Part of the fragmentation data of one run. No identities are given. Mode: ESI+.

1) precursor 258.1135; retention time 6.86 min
mass|RelativeIntensity [%]
131.0073|14
137.0816|34
150.0884|58
151.0898|13
152.0673|31
163.9330|11
164.0706|9
168.1437|9
169.0703|13
172.0631|11
177.0059|10
178.1183|23
179.1284|40
188.9682|8
189.9736|9
194.1143|19
195.1210|13
211.1160|18
217.0963|9
223.0489|22
225.0410|10
258.1124|100

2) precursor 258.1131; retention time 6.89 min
mass|RelativeIntensity [%]
108.0443|11
112.9909|11
131.0027|35
136.0754|26
137.0814|28
150.0895|40
151.0923|11
152.0688|21
159.1423|10
164.1063|15
165.1124|10
179.1292|26
180.1281|11
194.1157|25
211.1136|18
212.1164|11
223.0524|15
224.1076|13
233.1134|11
236.0273|13
237.0680|10
258.1132|100

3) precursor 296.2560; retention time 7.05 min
mass|RelativeIntensity [%]
107.0868|9
141.1319|9
151.1485|8
163.0779|8
172.9910|8
179.1358|7
183.8599|11
191.1769|8
214.9989|10
221.1500|8
227.1987|10
237.9728|10
245.1144|10
247.2376|8
248.2370|9
250.0621|10
252.2352|9
258.1261|8
266.2498|10
280.2666|8
294.0967|8
296.2557|100

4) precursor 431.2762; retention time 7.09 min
mass|RelativeIntensity [%]
100.9892|5
115.0363|7
165.0100|8
197.0914|6
204.0814|5
222.2256|7
224.9903|7
227.0835|7
268.1236|7
286.0367|7
304.9875|7
312.1717|6
318.9453|7
334.1023|5
340.9908|7
341.1746|6
361.9837|7
392.2741|7
393.2049|6
413.6577|5
417.1380|6
431.2762|100

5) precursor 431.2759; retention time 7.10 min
mass|RelativeIntensity [%]
136.0226|8
145.1080|6
199.9376|6
203.0593|8
207.0318|6
225.1725|7
236.0552|11
276.0514|6
291.1826|7
304.9877|6
306.9825|6
313.9889|6
315.9633|6
341.1932|7
352.1015|8
358.0981|6
361.9915|9
410.1298|7
415.2097|6
418.1387|6
419.0875|6
431.2770|100

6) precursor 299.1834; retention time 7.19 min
mass|RelativeIntensity [%]
93.0709|7
95.0881|10
115.1089|7
130.9982|7
135.1164|7
152.1019|8
153.1345|11
157.1053|6
181.1927|9
195.1211|6
205.0521|7
206.9545|8
249.1343|7
253.0324|7
257.2479|20
260.9861|10
265.2441|11
266.0745|9
282.2359|7
283.1909|9
297.1902|7
299.1812|100

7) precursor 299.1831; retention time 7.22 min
mass|RelativeIntensity [%]
90.9993|5
118.0052|5
120.0789|4
131.0014|5
155.0000|6
157.1202|4
165.1635|4
185.0221|4
203.0762|4
221.2299|4
239.0459|5
239.2363|4
243.1771|5
245.1580|4
247.2417|5
255.0466|4
257.0114|5
257.2423|10
258.2508|7
259.1214|5
278.1184|5
299.1823|100

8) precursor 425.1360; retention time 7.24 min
mass|RelativeIntensity [%]
121.0666|14
154.9425|16
168.0198|17
180.9650|16
185.0708|15
186.1526|14
207.0002|15
229.9639|17
231.9419|15
272.0319|14
280.0854|16
288.9250|13
297.9763|18
305.6760|14
331.9449|14
338.0498|15
345.1858|14
378.0190|18
397.0184|13
423.1712|18
423.3206|14
425.1351|100

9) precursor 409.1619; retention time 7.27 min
mass|RelativeIntensity [%]
165.0612|12
172.1127|10
184.0758|9
217.1872|9
259.1311|11
265.9673|12
292.0287|12
299.1662|9
305.6692|9
309.1480|9
317.1813|10
320.9780|9
323.0887|15
331.0428|12
378.9908|11
381.0703|11
390.0857|11
391.1437|12
403.3486|10
407.1988|16
407.2430|9
409.1627|100

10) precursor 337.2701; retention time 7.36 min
mass|RelativeIntensity [%]
123.1117|15
137.0923|12
150.1299|14
160.9904|14
163.1134|14
167.9863|14
169.1050|12
174.9861|13
175.0440|11
184.9409|12
229.1648|13
232.1814|12
246.9999|12
249.0466|12
254.0051|14
262.2221|12
275.1459|18
281.2403|14
321.1312|14
335.2020|14
335.3183|12
337.2704|100

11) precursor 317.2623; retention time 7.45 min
mass|RelativeIntensity [%]
108.0091|12
121.0272|12
135.1141|12
136.9269|12
148.0208|12
149.0589|12
156.1391|28
162.9635|12
188.9381|12
195.1710|13
211.1612|12
219.0683|11
230.1208|14
243.0436|13
244.1709|27
245.1050|13
246.1718|26
275.1555|13
295.1693|12
297.1969|13
315.1747|13
317.2606|100

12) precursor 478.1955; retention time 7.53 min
mass|RelativeIntensity [%]
115.0406|19
134.0590|14
138.0984|16
194.0799|16
219.1184|14
233.9892|15
244.0468|13
284.1581|15
297.1262|18
304.1053|15
309.9743|14
326.7188|14
340.2708|15
363.9135|14
364.0767|17
367.9451|14
378.2781|15
382.0303|14
391.1892|24
434.1602|15
460.1771|21
478.2009|100

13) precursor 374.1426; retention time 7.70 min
mass|RelativeIntensity [%]
107.0845|10
121.0688|10
131.0054|18
138.0650|11
153.0542|21
153.9804|11
187.0390|10
189.0832|11
196.1176|10
202.0268|19
246.0688|10
258.0174|11
259.0767|11
263.1124|13
301.1143|12
316.1038|15
333.0991|11
338.0207|11
338.9861|12
340.0214|11
353.0842|10
374.1407|100

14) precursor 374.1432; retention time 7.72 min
mass|RelativeIntensity [%]
112.9899|12
138.0615|16
156.1388|12
172.8994|12
186.0468|13
186.9872|12
187.0825|13
196.1140|23
202.0251|32
203.0052|13
244.0776|16
244.1246|12
290.0526|13
292.8761|14
301.2558|12
303.1413|13
308.0083|12
316.0996|30
328.9350|15
349.0138|12
355.6691|12
374.1432|100

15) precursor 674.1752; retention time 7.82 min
mass|RelativeIntensity [%]
135.0008|14
254.1765|13
322.1486|16
337.2709|13
349.1610|14
476.2277|17
486.4797|15
493.9087|13
498.0483|16
542.1418|24
555.1431|14
557.1578|18
575.2969|14
615.1592|17
616.1740|100
617.1760|30
618.2062|13
622.0744|14
632.1481|14
641.2471|16
641.4072|15
646.1271|17

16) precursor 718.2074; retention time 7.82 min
mass|RelativeIntensity [%]
283.9805|6
320.3792|5
337.1650|5
512.9572|5
513.1301|14
518.1085|6
528.1645|10
547.7296|5
552.1493|8
572.1463|50
573.1531|26
584.1665|8
586.1620|9
598.9052|6
612.1607|11
614.1602|100
614.2946|6
615.1624|46
615.2437|6
616.1760|6
630.1966|5
661.2303|5

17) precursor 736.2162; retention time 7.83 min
mass|RelativeIntensity [%]
115.0356|9
134.9985|8
176.0381|9
184.0705|8
215.0806|9
224.0539|9
253.1147|8
362.9803|8
531.1498|8
567.6230|10
572.1482|30
573.1484|11
614.1602|48
615.1607|31
616.1591|17
619.1839|9
622.0368|10
642.1483|9
644.0123|100
644.1202|9
645.0167|17
734.0458|9

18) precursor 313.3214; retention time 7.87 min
mass|RelativeIntensity [%]
105.0370|9
111.0815|11
130.1613|11
132.1008|9
135.0264|10
142.1588|12
144.0575|10
149.0979|10
177.0005|14
193.0031|12
193.0390|11
195.9477|11
220.9312|11
221.0318|20
239.0549|15
247.2366|10
256.2592|11
265.2511|10
303.1519|11
311.1619|17
311.2233|10
313.3190|100

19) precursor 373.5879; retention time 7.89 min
mass|RelativeIntensity [%]
107.9657|43
192.9836|56
206.0936|47
219.9973|43
267.0201|44
279.0719|46
291.0365|41
297.9901|44
306.9998|54
311.9644|48
317.1176|40
318.0574|39
319.9963|40
322.0289|46
329.0594|46
330.0651|43
332.0865|52
337.0753|40
337.6805|43
339.0716|50
343.7196|50
346.0736|100

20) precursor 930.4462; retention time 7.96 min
mass|RelativeIntensity [%]
310.1777|11
328.9856|10
365.1181|10
439.1759|8
449.4198|13
486.1412|9
523.1080|8
557.1562|10
599.3728|9
614.1793|20
615.1757|10
616.1026|10
616.1779|100
617.1817|59
618.1837|20
622.0298|9
657.9796|9
710.3908|8
776.8168|8
820.1376|10
875.6469|8
887.0084|11

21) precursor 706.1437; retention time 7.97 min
mass|RelativeIntensity [%]
307.2090|13
310.9001|13
346.9074|12
353.0169|14
407.0703|13
485.1419|14
557.1580|15
572.9555|12
581.1833|13
614.1783|21
615.1685|12
616.1742|100
617.1791|31
634.1697|13
644.0104|34
644.9951|12
660.1435|17
664.6276|12
678.1467|21
679.1508|17
704.1047|13
706.1481|27

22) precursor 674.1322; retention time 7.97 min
mass|RelativeIntensity [%]
134.9985|8
217.1902|8
269.8764|10
273.9391|7
279.1018|7
358.2675|8
444.9503|7
518.9922|7
535.6129|8
539.0451|8
557.1569|21
558.1601|18
559.1581|11
566.1920|8
586.7476|8
614.1733|9
615.1916|10
616.1741|100
617.1795|36
618.1866|11
631.0063|9
664.6430|8

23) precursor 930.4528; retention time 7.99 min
mass|RelativeIntensity [%]
226.9469|8
310.2372|17
359.0449|10
557.1599|8
577.8010|9
589.0446|10
610.3169|8
614.1809|15
616.1747|100
617.1803|36
618.1861|10
625.8079|8
646.1437|8
683.1641|8
685.2411|9
765.1021|8
774.8989|8
785.1761|8
815.0616|8
855.6277|10
881.4514|10
895.0461|8

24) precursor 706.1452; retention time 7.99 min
mass|RelativeIntensity [%]
149.9910|10
230.1028|10
234.1689|10
384.9730|13
391.7265|11
402.1784|10
476.1669|10
477.7011|13
490.0286|11
528.1636|12
536.1151|11
557.1792|11
558.1729|11
591.4717|10
616.1753|100
617.1717|30
630.0967|10
644.0076|24
653.5966|11
660.1643|13
678.1519|37
680.1559|12

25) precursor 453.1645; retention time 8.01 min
mass|RelativeIntensity [%]
148.0571|8
158.0346|8
166.0470|9
166.9818|8
187.1124|9
250.9599|11
276.9944|9
283.9804|14
301.0624|10
302.9854|10
325.9460|11
346.0738|11
369.0875|11
378.0073|9
405.1692|9
407.9742|9
413.2248|10
413.2733|12
432.6854|10
451.2103|9
451.2484|10
453.1661|100

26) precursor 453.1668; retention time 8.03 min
mass|RelativeIntensity [%]
140.1430|8
143.0796|10
181.0962|9
184.0164|13
191.0393|7
211.1613|8
244.9928|8
273.1227|7
280.0262|14
282.0300|7
298.0439|12
300.0548|10
308.3017|8
341.0900|9
358.9419|7
361.9874|7
366.9647|7
419.2909|8
437.3092|8
440.8581|7
451.2567|9
453.1671|100

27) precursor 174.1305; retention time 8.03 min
mass|RelativeIntensity [%]
65.8901|5
100.9952|6
112.0968|11
118.0655|5
118.8715|4
120.0570|5
125.0136|9
128.9855|7
130.9995|9
131.9314|7
132.0050|19
150.0153|14
151.9717|7
154.9970|7
161.0207|10
172.0732|8
174.1315|100

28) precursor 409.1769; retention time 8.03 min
mass|RelativeIntensity [%]
117.9965|12
151.9631|11
157.9870|12
159.1147|12
161.1319|11
169.9685|16
179.9639|16
197.0606|14
211.1410|12
212.0173|59
214.0136|17
224.0097|37
229.1136|11
236.0496|39
238.0479|15
254.0606|36
256.0620|33
259.0060|11
277.1136|11
354.0383|14
366.0959|11
409.1750|100

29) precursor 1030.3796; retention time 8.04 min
mass|RelativeIntensity [%]
226.9501|11
269.0988|11
280.1033|14
309.1444|11
313.1675|12
314.9969|17
374.1901|16
461.8835|13
473.2398|11
557.1595|15
580.2478|11
614.1863|13
616.1736|100
617.1839|53
618.1715|30
688.2084|12
710.9051|11
733.5927|12
848.0471|12
938.9645|12
939.5013|12
949.1458|12

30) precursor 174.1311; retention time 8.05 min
mass|RelativeIntensity [%]
112.9561|9
116.9934|8
119.0669|10
128.9877|9
131.0027|10
131.0186|4
132.0000|11
132.0887|11
133.9300|6
134.9985|9
135.1049|8
138.9956|8
146.0877|10
155.0317|12
155.0813|9
167.0410|8
169.9680|9
172.0552|11
172.0918|6
174.1320|100

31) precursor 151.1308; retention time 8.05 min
mass|RelativeIntensity [%]
91.0554|4
104.0033|3
106.0656|5
107.0732|5
108.0852|3
110.0644|3
117.0562|3
118.9685|2
120.0803|13
121.0862|3
122.0232|2
122.0993|3
134.0961|36
135.1046|100
136.1077|14
138.0938|2
148.1091|6
149.1172|3
151.1306|35

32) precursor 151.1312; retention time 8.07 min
mass|RelativeIntensity [%]
120.0814|10
120.9856|2
121.0820|2
134.0971|25
135.1043|100
136.1067|9
149.1173|5
151.1311|25

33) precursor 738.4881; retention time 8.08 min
mass|RelativeIntensity [%]
115.0363|11
262.0675|10
324.2853|11
341.1820|10
419.1932|11
423.1631|12
437.1918|100
438.1959|39
439.2009|11
483.9459|12
509.1689|11
545.8355|11
571.2608|14
572.1602|11
605.2338|12
614.1633|11
616.1740|13
618.8868|11
644.0057|83
645.0123|24
646.0236|15
652.1269|11

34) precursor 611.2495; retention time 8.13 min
mass|RelativeIntensity [%]
97.9642|16
118.1025|16
237.1017|16
282.1322|14
293.1452|15
295.1112|16
304.1205|18
358.0791|17
435.9869|18
443.2055|14
476.1685|19
494.2171|14
498.1415|35
516.9810|14
537.1614|14
543.1559|19
553.1972|19
555.1690|100
556.1712|37
557.1623|73
558.3676|16
611.2479|32

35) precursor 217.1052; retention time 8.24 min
mass|RelativeIntensity [%]
100.9911|10
112.9919|10
116.0514|13
159.1221|11
165.0047|16
165.0789|8
167.0845|14
177.0082|13
181.0050|12
192.8893|7
197.0968|15
208.0723|11
210.8778|5
211.1365|13
215.0950|14
215.2672|13
217.1045|100

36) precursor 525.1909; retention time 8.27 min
mass|RelativeIntensity [%]
124.0784|16
139.1351|62
140.1459|15
172.1151|12
193.8801|14
212.1484|13
259.9836|15
267.1218|14
274.0907|100
275.0923|34
276.0835|45
293.0256|12
324.6642|13
345.0708|15
355.7100|20
369.9555|14
398.2402|15
450.6899|13
458.2674|13
478.9801|15
483.1269|13
514.8152|13

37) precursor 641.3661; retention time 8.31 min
mass|RelativeIntensity [%]
199.0215|15
216.1384|14
279.1182|14
337.2744|13
371.9298|20
406.2192|14
427.3449|15
446.8748|13
448.2052|14
456.9735|15
465.3398|16
470.1967|14
476.1796|14
521.9658|14
538.3149|14
547.8784|16
548.5214|14
567.6274|18
572.6408|14
577.1023|14
639.2212|14
641.3610|100

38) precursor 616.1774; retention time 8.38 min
mass|RelativeIntensity [%]
337.1029|2
358.1653|1
448.4747|1
473.3391|1
497.0978|1
498.1494|5
499.1569|2
500.1563|1
523.4762|1
543.1475|2
544.1675|2
548.1855|1
551.6484|1
555.1718|6
556.1635|3
557.1619|48
558.1640|22
559.1639|2
572.2263|1
580.2138|1
614.1840|8
616.1752|100

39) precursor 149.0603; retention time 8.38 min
mass|RelativeIntensity [%]
94.0622|2
104.0479|2
105.0331|12
106.0061|2
107.0761|3
108.0827|3
120.0804|17
122.0209|2
134.0959|29
134.8573|2
135.1042|100
136.1085|10
149.0595|16

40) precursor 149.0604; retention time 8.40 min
mass|RelativeIntensity [%]
105.0336|6
106.0067|3
120.0784|12
121.0848|4
134.0970|25
135.1047|100
136.1079|10
149.0604|7

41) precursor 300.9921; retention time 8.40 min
mass|RelativeIntensity [%]
95.0860|11
122.0056|24
132.9942|11
135.0123|13
143.0844|12
149.0564|11
154.9994|11
159.1171|12
161.0939|15
165.9782|100
166.0982|13
174.0606|11
222.9470|10
225.0946|12
237.0249|11
267.0100|12
281.8379|16
282.2795|35
283.2798|17
284.1111|12
299.2229|18
300.9928|75

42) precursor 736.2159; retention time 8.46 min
mass|RelativeIntensity [%]
115.0341|26
277.0241|13
300.9414|12
311.9957|12
390.4668|11
391.0923|12
471.1250|13
536.9998|11
616.1763|18
619.9117|11
631.1606|27
632.1620|23
633.1734|12
644.0111|100
645.0138|28
656.4128|12
658.1780|45
659.1780|46
660.1934|16
718.1965|73
718.2785|12
719.2286|22

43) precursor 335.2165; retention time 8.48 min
mass|RelativeIntensity [%]
134.0566|59
140.9144|60
142.1218|67
145.1198|80
149.1002|52
159.1196|100
160.9070|67
167.1489|88
207.9059|59
219.9322|56
251.0039|92
255.0750|56
262.1801|56
270.0397|53
295.1931|75
296.1205|77
309.1898|57
313.1075|68
315.1852|59
317.2201|67
320.2686|61
333.1896|57

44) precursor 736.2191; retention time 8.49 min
mass|RelativeIntensity [%]
307.1390|12
363.3440|11
378.6844|13
383.9581|12
393.4493|12
437.1842|14
480.9424|11
538.6981|11
632.1434|15
633.1558|15
641.1667|12
643.1702|12
644.0085|100
645.0085|24
658.1813|63
658.3465|12
659.1893|31
660.1956|16
718.2050|60
719.2110|26
720.2025|22
736.2226|18

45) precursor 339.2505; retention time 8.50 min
mass|RelativeIntensity [%]
106.0715|8
109.0997|7
161.1308|9
179.9810|10
185.1330|8
196.0115|10
206.1248|7
229.0803|10
235.2419|10
235.9690|8
241.0124|7
244.0342|7
244.9927|7
245.2264|8
258.0587|8
303.1168|8
319.2234|7
337.0729|7
337.1057|37
337.2363|8
337.2742|33
339.2515|100

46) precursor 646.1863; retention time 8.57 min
mass|RelativeIntensity [%]
260.9923|4
286.8617|3
294.3082|3
304.1017|4
328.9890|4
329.0828|4
411.2203|4
420.4815|3
427.0981|3
514.4814|4
518.0718|4
548.1252|4
556.5159|3
560.1133|4
571.1320|4
571.5126|4
594.9467|5
603.1677|8
631.1553|6
644.0091|100
644.2011|4
646.1824|11

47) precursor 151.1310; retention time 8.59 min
mass|RelativeIntensity [%]
118.0679|3
120.0817|13
122.0972|3
134.0961|39
135.1046|100
136.1076|14
151.1311|25

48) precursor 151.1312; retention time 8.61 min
mass|RelativeIntensity [%]
107.0710|3
120.0808|7
121.0855|4
134.0969|27
135.1045|100
136.1069|8
151.1312|18

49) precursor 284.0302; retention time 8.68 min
mass|RelativeIntensity [%]
103.0011|10
109.1039|12
124.0217|11
131.0027|12
136.9385|17
146.0948|13
164.1164|11
165.0918|12
193.9933|29
195.1321|11
196.1063|10
205.1945|13
225.1216|12
251.1868|13
257.0208|19
258.0246|12
259.0188|10
265.0171|12
267.1695|12
268.0387|14
282.2928|10
284.0316|100

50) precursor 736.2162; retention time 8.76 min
mass|RelativeIntensity [%]
115.0385|18
177.1093|8
249.0217|11
257.8673|10
353.0170|11
380.8995|11
463.2278|10
478.0276|9
502.9193|14
517.0130|9
569.1606|8
576.1567|9
581.1716|9
594.9377|10
644.0081|100
644.2382|10
645.0175|22
646.1490|8
658.1854|15
660.1716|10
676.4239|8
692.3972|8

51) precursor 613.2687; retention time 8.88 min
mass|RelativeIntensity [%]
104.0643|12
122.0629|12
197.0384|14
227.1179|13
241.1356|24
243.0717|14
248.7956|15
288.1410|13
301.1420|17
304.9807|13
372.1221|12
427.2836|16
454.2043|14
486.1376|13
495.1613|14
498.1458|26
522.9853|13
555.1635|21
557.1630|100
558.1647|20
560.1611|14
611.5124|16

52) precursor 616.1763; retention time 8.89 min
mass|RelativeIntensity [%]
227.9884|8
325.0269|7
328.1524|10
356.9992|7
364.1719|7
380.1580|7
395.9684|8
416.9756|6
438.0423|7
497.1473|8
498.1303|9
525.2862|7
554.2187|10
556.1670|8
557.1653|62
558.1688|29
559.1750|10
581.3033|7
597.2195|13
614.1782|28
614.4144|7
616.1741|100

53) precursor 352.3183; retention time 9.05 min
mass|RelativeIntensity [%]
165.0535|9
184.0704|8
204.9978|7
205.1147|7
213.0917|6
234.8851|7
255.2086|8
261.1404|6
266.0581|7
268.1137|8
269.0237|8
272.0483|7
275.0964|8
289.1788|6
289.9170|6
306.9194|7
331.3034|7
333.3023|6
335.2891|7
340.7115|8
344.2472|8
352.3183|100

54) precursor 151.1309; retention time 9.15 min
mass|RelativeIntensity [%]
91.0565|2
115.0534|2
118.0657|2
120.0808|13
122.0968|3
132.0023|3
134.0968|44
135.1044|100
136.1074|21
148.1129|2
149.1173|2
151.1305|38

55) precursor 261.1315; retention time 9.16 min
mass|RelativeIntensity [%]
132.0046|11
145.0192|14
148.9593|10
149.0104|11
150.9602|13
152.1116|10
163.8998|11
183.1751|14
195.0099|11
203.1357|10
204.1411|16
222.1797|27
223.0511|11
236.0670|12
244.9805|13
246.0782|13
246.9812|13
259.1083|13
259.2432|12
259.2736|19
259.2964|16
261.1300|100

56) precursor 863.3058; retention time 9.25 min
mass|RelativeIntensity [%]
109.0686|10
135.0020|9
177.1092|10
239.9201|8
242.2837|76
243.2848|12
245.3014|9
289.1315|8
293.0465|9
337.1065|10
421.2698|7
540.0084|8
576.5052|9
617.1948|9
621.6526|9
622.0286|100
623.0303|16
651.4766|9
708.8056|10
773.9573|8
786.4313|8
859.4157|8

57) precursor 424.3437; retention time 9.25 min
mass|RelativeIntensity [%]
109.0977|12
133.0999|15
149.0954|14
149.1343|12
172.0161|13
202.9540|14
228.9992|13
229.9247|15
235.1109|13
285.2563|15
313.2134|12
331.2182|13
332.0647|12
344.0664|13
359.2173|14
368.9193|12
377.0164|37
381.1091|17
403.7567|15
405.0571|13
422.2589|15
424.3396|100

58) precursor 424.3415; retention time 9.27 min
mass|RelativeIntensity [%]
111.0814|12
131.0055|12
144.1028|11
145.1055|14
203.1840|10
213.1673|9
243.9443|10
256.0806|14
258.1069|10
269.0629|10
311.9327|10
316.9793|9
317.1777|11
336.9457|10
338.1085|14
353.2131|14
359.2211|9
366.9381|10
385.2581|11
393.7774|10
406.8936|9
424.3414|100

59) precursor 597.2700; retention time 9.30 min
mass|RelativeIntensity [%]
251.1111|7
252.1245|12
271.1056|8
297.1224|17
313.1428|10
344.2065|7
365.1445|7
402.1797|8
415.7326|7
435.1866|8
448.1940|9
450.1905|13
451.2122|8
465.2158|9
480.2683|9
523.2241|13
526.2075|7
538.2442|10
567.2230|9
582.2379|13
584.2602|10
597.2684|100

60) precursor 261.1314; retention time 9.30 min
mass|RelativeIntensity [%]
118.9149|20
120.9352|15
124.0206|15
129.0148|15
131.0049|13
136.9296|35
151.0326|89
154.9453|26
163.0306|17
166.9766|12
169.0920|13
201.0082|12
207.0932|100
208.0954|14
209.0755|14
219.1066|13
241.2412|13
242.1477|17
252.0960|13
258.2859|14
259.2748|14
261.1300|94

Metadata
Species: Streptococcus gordonii
MS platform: maXis
Preparation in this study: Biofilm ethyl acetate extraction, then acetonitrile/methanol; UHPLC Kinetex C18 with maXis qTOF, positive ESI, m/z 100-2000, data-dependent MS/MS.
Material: biofilm extract
Study: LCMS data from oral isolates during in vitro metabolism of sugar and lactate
